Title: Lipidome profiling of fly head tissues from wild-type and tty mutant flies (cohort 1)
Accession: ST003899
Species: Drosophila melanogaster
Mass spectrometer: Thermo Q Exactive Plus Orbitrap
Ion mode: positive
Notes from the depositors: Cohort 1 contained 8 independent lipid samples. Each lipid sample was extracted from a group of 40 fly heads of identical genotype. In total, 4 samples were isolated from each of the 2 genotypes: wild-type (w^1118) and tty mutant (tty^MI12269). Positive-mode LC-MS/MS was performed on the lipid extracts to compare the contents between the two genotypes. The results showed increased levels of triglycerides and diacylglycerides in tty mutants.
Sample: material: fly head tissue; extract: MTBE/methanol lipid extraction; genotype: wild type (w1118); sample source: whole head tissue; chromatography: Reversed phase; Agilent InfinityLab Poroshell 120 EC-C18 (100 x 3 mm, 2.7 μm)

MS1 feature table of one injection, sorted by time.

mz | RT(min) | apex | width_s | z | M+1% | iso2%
338.159 | 9.16 | 6.9e4 | 10 | - | - | -
332.279 | 9.16 | 1.7e5 | 16 | 1 | 18 | -
544.328 | 9.17 | 1.2e5 | 10 | - | - | -
312.297 | 9.17 | 5.9e4 | 11 | - | - | -
383.198 | 9.18 | 7.5e4 | 13 | - | - | -
327.159 | 9.18 | 6.0e4 | 10 | - | - | -
311.219 | 9.19 | 1.6e5 | 23 | - | - | -
305.268 | 9.19 | 1.6e5 | 11 | - | - | -
310.237 | 9.19 | 1.1e5 | 13 | 1 | 28 | -
588.410 | 9.19 | 8.3e4 | 12 | - | - | -
414.321 | 9.19 | 7.8e4 | 16 | - | - | -
319.190 | 9.19 | 6.6e4 | 13 | - | - | -
301.216 | 9.20 | 8.8e4 | 16 | - | - | -
480.157 | 9.20 | 7.2e4 | 12 | - | - | -
346.216 | 9.21 | 3.4e5 | 12 | - | - | -
369.125 | 9.21 | 2.9e5 | 12 | - | - | -
648.423 | 9.21 | 1.4e5 | 15 | - | - | -
506.287 | 9.21 | 8.8e4 | 15 | - | - | -
371.101 | 9.21 | 6.9e4 | 9 | - | - | -
621.274 | 9.21 | 6.6e4 | 10 | - | - | -
468.389 | 9.22 | 2.4e5 | 18 | - | - | -
460.282 | 9.22 | 2.4e5 | 13 | - | - | -
334.295 | 9.22 | 1.9e5 | 13 | - | - | -
997.625 | 9.22 | 9.5e4 | 7 | 1 | 57 | -
516.240 | 9.22 | 7.3e4 | 15 | - | - | -
1019.606 | 9.22 | 5.8e4 | 7 | 1 | 69 | -
325.158 | 9.23 | 2.0e5 | 12 | - | - | -
999.542 | 9.23 | 1.1e5 | 12 | - | - | -
456.229 | 9.23 | 9.5e4 | 12 | - | - | -
497.266 | 9.23 | 8.8e4 | 8 | 2 | 54 | -
376.342 | 9.23 | 8.0e4 | 13 | - | - | -
516.248 | 9.23 | 4.5e5 | 12 | 1 | 31 | 5
977.560 | 9.23 | 4.0e5 | 11 | 1 | 60 | 17
448.339 | 9.23 | 1.7e5 | 12 | - | - | -
463.131 | 9.23 | 1.4e5 | 11 | 1 | 36 | 23
347.220 | 9.23 | 1.1e5 | 12 | - | - | -
565.397 | 9.23 | 7.5e4 | 8 | - | - | -
328.321 | 9.23 | 7.1e4 | 16 | - | - | -
649.426 | 9.23 | 6.7e4 | 8 | - | - | -
336.253 | 9.23 | 5.9e4 | 11 | - | - | -
